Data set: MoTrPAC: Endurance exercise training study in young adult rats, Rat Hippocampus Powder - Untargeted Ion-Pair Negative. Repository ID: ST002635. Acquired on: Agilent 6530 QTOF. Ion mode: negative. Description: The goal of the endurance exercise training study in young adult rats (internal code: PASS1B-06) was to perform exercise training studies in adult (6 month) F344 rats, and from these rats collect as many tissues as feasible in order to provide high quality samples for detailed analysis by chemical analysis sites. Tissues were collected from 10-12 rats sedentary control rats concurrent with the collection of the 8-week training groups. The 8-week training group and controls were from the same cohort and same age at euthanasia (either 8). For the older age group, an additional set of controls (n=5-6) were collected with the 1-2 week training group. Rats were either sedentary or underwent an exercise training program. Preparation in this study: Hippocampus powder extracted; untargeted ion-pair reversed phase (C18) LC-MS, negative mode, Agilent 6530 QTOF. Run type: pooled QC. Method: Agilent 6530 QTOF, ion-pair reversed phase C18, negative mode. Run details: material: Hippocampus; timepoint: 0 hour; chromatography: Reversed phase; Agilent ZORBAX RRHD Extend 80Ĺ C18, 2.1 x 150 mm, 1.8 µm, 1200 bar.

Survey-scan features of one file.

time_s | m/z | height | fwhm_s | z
349 | 437.069 | 2.0e3 | 4 | -
349 | 483.980 | 1.6e3 | 7 | -
350 | 1084.024 | 3.3e3 | 5 | 1
350 | 314.019 | 2.7e3 | 4 | -
350 | 550.117 | 2.5e3 | 5 | -
350 | 163.025 | 2.4e3 | 6 | -
350 | 465.969 | 2.1e3 | 8 | -
351 | 396.001 | 4.0e3 | 3 | -
351 | 639.765 | 3.6e3 | 4 | -
351 | 541.788 | 3.5e3 | 3 | 1
351 | 1112.022 | 2.1e3 | 11 | -
351 | 1033.988 | 1.7e3 | 13 | -
351 | 759.723 | 1.5e3 | 3 | 1
351 | 101.025 | 1.1e3 | 10 | -
351 | 857.699 | 1.1e3 | 3 | -
351 | 790.653 | 1.1e3 | 4 | -
351 | 765.032 | 9.4e2 | 6 | -
352 | 888.631 | 2.2e3 | 4 | -
352 | 680.043 | 2.1e3 | 10 | -
352 | 493.978 | 1.2e3 | 4 | -
352 | 939.997 | 9.1e2 | 6 | -
352 | 504.053 | 8.7e2 | 4 | -
352 | 662.757 | 8.6e2 | 4 | -
353 | 618.161 | 2.7e3 | 6 | -
353 | 778.024 | 9.0e2 | 7 | -
354 | 1017.969 | 2.1e3 | 11 | -
354 | 684.829 | 1.7e3 | 6 | -
354 | 706.811 | 1.3e3 | 6 | -
354 | 804.787 | 1.0e3 | 7 | -
354 | 782.808 | 8.7e2 | 5 | -
355 | 510.858 | 2.7e3 | 9 | -
356 | 560.141 | 3.3e3 | 7 | 1
356 | 429.059 | 1.3e3 | 7 | -
356 | 1055.894 | 1.2e3 | 5 | -
356 | 608.836 | 1.2e3 | 8 | -
357 | 820.965 | 3.3e3 | 6 | -
357 | 428.849 | 2.3e3 | 15 | -
357 | 625.012 | 1.3e3 | 8 | -
357 | 842.945 | 1.1e3 | 5 | -
357 | 434.861 | 1.0e3 | 7 | -
357 | 294.928 | 9.4e2 | 7 | -
357 | 826.771 | 9.4e2 | 13 | -
358 | 314.906 | 3.8e3 | 13 | -
358 | 940.715 | 1.4e3 | 6 | -
358 | 940.922 | 1.0e3 | 8 | -
358 | 902.766 | 9.5e2 | 7 | -
359 | 800.003 | 1.2e3 | 12 | -
359 | 762.732 | 9.5e2 | 15 | -
360 | 216.928 | 1.6e3 | 13 | -
360 | 860.709 | 9.6e2 | 13 | -
361 | 728.795 | 2.2e3 | 12 | -
361 | 388.065 | 1.5e3 | 8 | -
362 | 956.678 | 1.7e3 | 12 | -
362 | 962.696 | 1.2e3 | 12 | -
362 | 99.926 | 9.4e2 | 20 | -
363 | 611.144 | 1.1e3 | 14 | -
363 | 882.693 | 9.1e2 | 11 | -
364 | 336.887 | 1.3e3 | 7 | -
365 | 864.718 | 1.7e3 | 9 | -
365 | 750.777 | 1.6e3 | 15 | -
365 | 958.972 | 1.3e3 | 27 | -
365 | 548.808 | 1.3e3 | 11 | -
365 | 858.703 | 8.9e2 | 13 | -
366 | 434.865 | 2.2e3 | 13 | -
366 | 646.784 | 2.1e3 | 18 | -
366 | 137.892 | 1.4e3 | 15 | -
366 | 848.752 | 1.2e3 | 9 | -
367 | 456.011 | 2.0e3 | 15 | 1
367 | 553.140 | 1.7e3 | 6 | -
367 | 124.992 | 1.6e3 | 6 | -
368 | 540.053 | 9.1e2 | 7 | -
369 | 132.901 | 2.3e3 | 10 | -
369 | 652.801 | 1.6e3 | 14 | -
370 | 399.946 | 9.2e2 | 12 | -
373 | 956.975 | 3.5e3 | 26 | -
373 | 153.869 | 1.4e3 | 13 | -
374 | 870.736 | 9.1e2 | 5 | -
374 | 155.866 | 8.8e2 | 20 | -
375 | 694.890 | 1.4e3 | 6 | -
375 | 574.935 | 1.1e3 | 10 | -
375 | 814.853 | 1.0e3 | 9 | -
376 | 357.000 | 1.1e3 | 4 | -
376 | 596.919 | 8.5e2 | 12 | -
377 | 970.886 | 8.5e2 | 11 | -
378 | 541.034 | 1.9e3 | 8 | -
378 | 1175.035 | 1.2e3 | 5 | -
378 | 604.106 | 1.2e3 | 5 | -
379 | 899.039 | 2.1e3 | 6 | -
379 | 1061.093 | 1.9e3 | 6 | 1
379 | 1012.985 | 1.0e3 | 7 | -
379 | 152.002 | 8.7e2 | 9 | -
380 | 856.948 | 2.1e3 | 7 | -
380 | 197.809 | 1.4e3 | 4 | -
380 | 694.044 | 1.3e3 | 5 | -
380 | 412.033 | 1.0e3 | 6 | -
380 | 1181.051 | 8.7e2 | 6 | -
381 | 476.958 | 1.9e3 | 14 | -
381 | 921.021 | 1.8e3 | 7 | -
381 | 1018.999 | 1.6e3 | 7 | 1
381 | 758.971 | 1.6e3 | 10 | -
381 | 736.986 | 1.4e3 | 11 | -
381 | 660.992 | 1.2e3 | 8 | -
381 | 358.948 | 1.1e3 | 10 | -
381 | 195.811 | 1.1e3 | 4 | -
381 | 850.929 | 9.7e2 | 9 | -
382 | 378.982 | 1.5e3 | 7 | -
382 | 654.979 | 1.3e3 | 8 | -
382 | 498.943 | 8.6e2 | 10 | -
383 | 1012.030 | 1.0e3 | 16 | -
385 | 243.968 | 1.4e3 | 10 | -
387 | 647.111 | 1.3e3 | 4 | -
388 | 387.082 | 1.1e3 | 10 | -
388 | 477.032 | 9.6e2 | 10 | -
393 | 406.318 | 1.9e3 | 8 | 1
393 | 419.049 | 1.4e3 | 11 | -
394 | 531.063 | 1.3e3 | 9 | -
395 | 89.025 | 3.8e3 | 11 | -
395 | 958.980 | 9.5e2 | 6 | -
395 | 426.996 | 9.0e2 | 6 | -
396 | 421.092 | 1.0e3 | 4 | -
396 | 346.990 | 9.4e2 | 5 | -
397 | 191.019 | 2.2e3 | 7 | -
397 | 201.038 | 1.4e3 | 7 | -
398 | 116.929 | 2.2e3 | 7 | -
398 | 203.083 | 1.9e3 | 7 | -
398 | 1037.932 | 1.7e3 | 39 | 1
398 | 205.078 | 1.7e3 | 7 | -
398 | 283.068 | 9.8e2 | 6 | -
401 | 744.993 | 1.3e3 | 6 | -
401 | 647.012 | 1.2e3 | 10 | -
401 | 550.995 | 9.7e2 | 6 | -
401 | 965.998 | 9.1e2 | 26 | -
402 | 850.970 | 3.0e3 | 9 | -
402 | 259.022 | 1.6e3 | 12 | -
402 | 491.056 | 1.6e3 | 6 | -
402 | 477.015 | 1.5e3 | 9 | -
402 | 453.018 | 1.4e3 | 10 | -
402 | 917.002 | 1.0e3 | 8 | -
402 | 1114.967 | 9.8e2 | 6 | -
402 | 253.050 | 9.8e2 | 7 | -
403 | 625.032 | 3.7e3 | 6 | -
403 | 78.960 | 3.2e3 | 8 | -
403 | 1119.004 | 2.3e3 | 8 | 1
403 | 1016.967 | 1.9e3 | 7 | 1
403 | 948.947 | 1.9e3 | 7 | -
403 | 797.044 | 1.9e3 | 8 | -
403 | 991.040 | 1.8e3 | 5 | -
403 | 678.958 | 1.7e3 | 8 | -
403 | 819.027 | 1.6e3 | 9 | -
403 | 1013.019 | 1.5e3 | 5 | -
403 | 386.986 | 1.5e3 | 10 | -
403 | 866.936 | 1.4e3 | 9 | -
403 | 300.049 | 1.4e3 | 13 | -
403 | 298.023 | 1.3e3 | 13 | -
403 | 461.047 | 1.2e3 | 14 | -
403 | 1001.004 | 1.2e3 | 4 | -
403 | 1110.994 | 1.2e3 | 7 | -
403 | 1179.023 | 1.1e3 | 5 | -
403 | 841.008 | 1.0e3 | 8 | -
403 | 774.986 | 9.5e2 | 8 | -
403 | 1120.972 | 9.2e2 | 6 | -
403 | 1132.965 | 9.2e2 | 6 | -
403 | 580.985 | 9.2e2 | 10 | -
403 | 363.033 | 8.6e2 | 8 | -
403 | 471.001 | 8.6e2 | 8 | -
404 | 828.989 | 4.0e3 | 6 | 1
404 | 462.978 | 4.0e3 | 7 | -
404 | 925.007 | 3.8e3 | 7 | 1
404 | 472.062 | 3.4e3 | 6 | 1
404 | 634.993 | 3.3e3 | 7 | -
404 | 1091.004 | 3.3e3 | 6 | 1
404 | 552.983 | 3.1e3 | 7 | -
404 | 1022.986 | 3.0e3 | 6 | 1
404 | 918.995 | 2.7e3 | 5 | 1
404 | 724.995 | 2.7e3 | 7 | -
404 | 1112.988 | 2.7e3 | 6 | -
404 | 1038.949 | 2.3e3 | 8 | -
404 | 897.009 | 2.2e3 | 5 | -
404 | 1075.038 | 2.1e3 | 4 | -
404 | 822.977 | 1.6e3 | 10 | -
404 | 650.959 | 1.5e3 | 8 | -
404 | 1134.969 | 1.5e3 | 11 | -
404 | 462.103 | 1.4e3 | 7 | -
404 | 1194.998 | 1.4e3 | 6 | -
404 | 666.058 | 1.3e3 | 6 | -
404 | 1185.031 | 1.2e3 | 6 | -
404 | 754.953 | 1.2e3 | 7 | -
404 | 570.953 | 1.1e3 | 4 | -
404 | 570.281 | 1.0e3 | 5 | -
404 | 1130.959 | 1.0e3 | 6 | -
404 | 1188.980 | 9.1e2 | 5 | -
404 | 768.963 | 8.5e2 | 10 | -
405 | 656.974 | 3.6e3 | 8 | -
405 | 746.978 | 2.4e3 | 7 | -
405 | 844.955 | 2.0e3 | 9 | -
405 | 752.994 | 2.0e3 | 8 | -
405 | 946.990 | 1.9e3 | 8 | 1
405 | 484.959 | 1.7e3 | 11 | -
405 | 940.975 | 1.7e3 | 8 | -
405 | 1044.963 | 1.6e3 | 8 | -
405 | 1136.932 | 1.5e3 | 9 | -
405 | 822.972 | 1.5e3 | 7 | -
405 | 672.941 | 1.2e3 | 9 | -
405 | 494.044 | 9.6e2 | 11 | -
406 | 672.185 | 1.6e3 | 6 | 1
406 | 872.955 | 1.2e3 | 12 | -
406 | 888.918 | 1.1e3 | 8 | -
406 | 96.970 | 9.6e2 | 12 | -
406 | 1060.933 | 9.1e2 | 9 | -
407 | 654.116 | 3.8e3 | 7 | 1
407 | 676.098 | 2.4e3 | 7 | -
407 | 848.111 | 2.4e3 | 6 | 1
407 | 485.014 | 1.6e3 | 8 | -
407 | 1042.106 | 1.1e3 | 8 | -
408 | 491.034 | 1.9e3 | 5 | -
408 | 103.041 | 1.6e3 | 9 | -
408 | 1024.036 | 1.5e3 | 7 | -
408 | 423.065 | 1.1e3 | 4 | -
409 | 389.097 | 2.8e3 | 5 | -
409 | 411.079 | 1.4e3 | 5 | -
409 | 870.094 | 1.0e3 | 5 | -
410 | 504.083 | 1.7e3 | 7 | -
410 | 132.923 | 1.3e3 | 10 | -
410 | 395.003 | 9.6e2 | 6 | -
410 | 490.088 | 9.3e2 | 9 | -
411 | 80.918 | 1.7e3 | 5 | -
411 | 1001.920 | 1.4e3 | 8 | -
411 | 866.078 | 1.2e3 | 4 | -
411 | 694.068 | 1.0e3 | 4 | -
412 | 672.085 | 1.8e3 | 6 | -
412 | 999.922 | 1.4e3 | 7 | -
412 | 522.055 | 1.2e3 | 4 | -
412 | 516.037 | 1.2e3 | 7 | -
412 | 518.080 | 1.1e3 | 16 | -
412 | 732.029 | 9.3e2 | 7 | -
413 | 473.102 | 2.9e3 | 4 | -
413 | 328.058 | 2.3e3 | 7 | -
413 | 635.142 | 2.0e3 | 5 | -
413 | 607.131 | 1.1e3 | 7 | -
413 | 560.018 | 1.1e3 | 16 | -
413 | 426.036 | 1.1e3 | 9 | -
414 | 695.090 | 2.1e3 | 7 | -
414 | 1087.020 | 1.2e3 | 9 | -
414 | 338.032 | 1.1e3 | 7 | -
414 | 572.928 | 8.9e2 | 7 | -
415 | 366.027 | 3.0e3 | 6 | -
415 | 440.051 | 2.3e3 | 7 | -
415 | 755.042 | 1.4e3 | 10 | -
415 | 476.994 | 1.2e3 | 5 | -
415 | 521.984 | 9.5e2 | 12 | -
415 | 418.071 | 8.8e2 | 5 | -
416 | 388.009 | 2.5e3 | 7 | -
416 | 416.973 | 2.3e3 | 7 | -
416 | 550.948 | 2.2e3 | 5 | -
416 | 300.050 | 1.3e3 | 18 | -
416 | 252.018 | 1.2e3 | 9 | -
416 | 499.877 | 8.8e2 | 6 | -
416 | 686.020 | 8.6e2 | 8 | 1
417 | 304.982 | 2.7e3 | 6 | -
417 | 524.865 | 1.9e3 | 7 | -
417 | 656.923 | 1.5e3 | 6 | -
417 | 678.904 | 1.1e3 | 10 | -
417 | 658.839 | 1.0e3 | 14 | -
417 | 924.872 | 9.3e2 | 6 | -
417 | 536.931 | 9.2e2 | 8 | -
417 | 390.891 | 9.1e2 | 6 | -
418 | 288.120 | 3.3e3 | 8 | -
418 | 324.088 | 2.5e3 | 10 | -
418 | 446.098 | 2.1e3 | 13 | -
418 | 502.882 | 1.8e3 | 8 | -
418 | 372.919 | 1.6e3 | 8 | -
418 | 790.897 | 1.6e3 | 9 | -
418 | 544.931 | 1.6e3 | 7 | -
418 | 708.893 | 1.3e3 | 7 | -
418 | 298.024 | 1.2e3 | 6 | -
418 | 633.974 | 1.2e3 | 8 | -
418 | 582.886 | 9.0e2 | 13 | -
418 | 722.877 | 8.9e2 | 9 | -
418 | 604.871 | 8.6e2 | 13 | -
419 | 730.877 | 3.5e3 | 8 | -
419 | 356.952 | 3.5e3 | 10 | -
419 | 210.911 | 3.1e3 | 20 | 1
419 | 636.855 | 1.7e3 | 7 | -
419 | 716.860 | 1.2e3 | 10 | -
419 | 283.000 | 1.2e3 | 10 | -
419 | 476.914 | 1.2e3 | 12 | -
419 | 1006.788 | 1.2e3 | 8 | -
419 | 611.143 | 9.1e2 | 23 | -
419 | 212.933 | 8.9e2 | 12 | -
420 | 624.900 | 2.5e3 | 7 | -
420 | 506.893 | 2.3e3 | 12 | -
420 | 448.112 | 1.6e3 | 8 | -
420 | 998.824 | 1.5e3 | 8 | -
420 | 850.834 | 1.4e3 | 8 | -
420 | 684.922 | 1.1e3 | 11 | -
420 | 1020.805 | 9.9e2 | 7 | -
420 | 450.239 | 9.4e2 | 12 | -
420 | 947.945 | 9.2e2 | 11 | -
421 | 618.884 | 2.8e3 | 10 | -
421 | 752.858 | 1.7e3 | 10 | -
421 | 602.921 | 1.4e3 | 10 | -
421 | 886.834 | 1.1e3 | 9 | -
421 | 468.944 | 1.1e3 | 9 | -
421 | 872.817 | 1.0e3 | 10 | -
421 | 984.807 | 9.5e2 | 9 | -
421 | 878.833 | 9.1e2 | 10 | -
421 | 758.874 | 9.0e2 | 12 | -
422 | 378.934 | 3.6e3 | 13 | -
422 | 864.849 | 1.4e3 | 11 | -
422 | 646.883 | 1.4e3 | 12 | -
422 | 610.885 | 1.1e3 | 12 | -
422 | 738.845 | 1.1e3 | 10 | -
422 | 908.815 | 1.1e3 | 7 | -
422 | 736.892 | 1.0e3 | 10 | -
422 | 744.857 | 9.7e2 | 12 | -
422 | 498.891 | 9.6e2 | 12 | -
422 | 758.880 | 9.4e2 | 9 | -
422 | 470.893 | 8.6e2 | 11 | -
423 | 640.867 | 1.6e3 | 13 | -
423 | 229.083 | 1.4e3 | 4 | -
424 | 512.909 | 2.5e3 | 12 | -
424 | 364.915 | 1.3e3 | 10 | -
424 | 528.874 | 9.7e2 | 10 | -
424 | 626.853 | 8.9e2 | 13 | -
424 | 709.137 | 8.8e2 | 9 | -
425 | 492.876 | 8.9e2 | 13 | -
426 | 243.028 | 1.4e3 | 10 | -
427 | 672.259 | 2.4e3 | 6 | -
427 | 1051.947 | 2.1e3 | 47 | -
427 | 632.869 | 1.0e3 | 13 | -
427 | 372.959 | 9.4e2 | 7 | -
428 | 1064.021 | 1.3e3 | 4 | -
428 | 1155.983 | 9.6e2 | 6 | -
429 | 222.978 | 3.0e3 | 6 | -
429 | 930.051 | 2.6e3 | 7 | -
429 | 1028.027 | 1.6e3 | 4 | -
429 | 916.035 | 1.3e3 | 10 | -
429 | 1086.138 | 1.2e3 | 8 | -
430 | 894.052 | 3.0e3 | 9 | 1
430 | 908.069 | 2.6e3 | 7 | 1
430 | 963.156 | 2.5e3 | 9 | 1
430 | 652.046 | 2.4e3 | 7 | 1
430 | 812.043 | 1.8e3 | 11 | 1
430 | 1065.625 | 1.5e3 | 6 | -
430 | 686.161 | 1.5e3 | 4 | -
430 | 1138.622 | 1.4e3 | 4 | -
430 | 856.097 | 1.4e3 | 10 | -
430 | 1042.041 | 1.3e3 | 4 | -
430 | 1068.624 | 1.2e3 | 8 | -
430 | 809.153 | 1.1e3 | 10 | -
430 | 969.186 | 1.1e3 | 10 | 1
430 | 924.042 | 9.8e2 | 4 | -
430 | 696.009 | 8.7e2 | 9 | -
431 | 576.031 | 3.2e3 | 11 | 1
431 | 638.025 | 2.8e3 | 10 | -
431 | 820.089 | 2.2e3 | 10 | -
431 | 178.884 | 1.8e3 | 20 | -
431 | 700.076 | 1.7e3 | 8 | -
431 | 655.995 | 1.4e3 | 9 | -
431 | 96.970 | 1.1e3 | 19 | -
431 | 892.120 | 9.6e2 | 8 | -
431 | 408.012 | 9.3e2 | 9 | -
431 | 1139.118 | 9.3e2 | 7 | -
432 | 932.633 | 3.2e3 | 8 | 2
432 | 982.152 | 2.8e3 | 9 | 1
432 | 1012.630 | 2.2e3 | 7 | 2
432 | 874.110 | 2.1e3 | 6 | -
432 | 1071.633 | 1.6e3 | 6 | -
432 | 1064.625 | 1.5e3 | 8 | 2
432 | 730.088 | 8.6e2 | 5 | -
433 | 859.138 | 2.7e3 | 5 | 1
433 | 601.079 | 2.5e3 | 7 | -
433 | 818.059 | 2.1e3 | 10 | 1
433 | 319.043 | 1.3e3 | 5 | -
433 | 270.932 | 1.3e3 | 9 | -
433 | 902.094 | 9.5e2 | 9 | -
433 | 826.109 | 8.6e2 | 12 | -
434 | 720.056 | 3.6e3 | 9 | 1
434 | 270.029 | 1.8e3 | 9 | -
434 | 578.026 | 1.6e3 | 9 | -
434 | 954.614 | 1.5e3 | 8 | 2
434 | 831.121 | 1.4e3 | 11 | -
434 | 686.155 | 1.3e3 | 7 | -
434 | 1023.616 | 1.0e3 | 9 | 2
434 | 766.090 | 1.0e3 | 9 | -
434 | 842.074 | 1.0e3 | 9 | -
434 | 778.041 | 9.7e2 | 9 | -
434 | 800.024 | 9.5e2 | 13 | -
435 | 952.142 | 2.8e3 | 6 | 1
435 | 1015.639 | 2.6e3 | 8 | 2
435 | 612.070 | 1.7e3 | 6 | 2
435 | 802.026 | 1.6e3 | 12 | 1
435 | 787.119 | 1.3e3 | 8 | -
435 | 804.052 | 1.3e3 | 8 | -
435 | 836.122 | 1.2e3 | 10 | -
435 | 974.117 | 1.1e3 | 8 | -
435 | 346.297 | 1.1e3 | 21 | -
435 | 766.083 | 9.9e2 | 16 | -
435 | 934.138 | 9.4e2 | 7 | -
435 | 639.027 | 9.0e2 | 11 | -
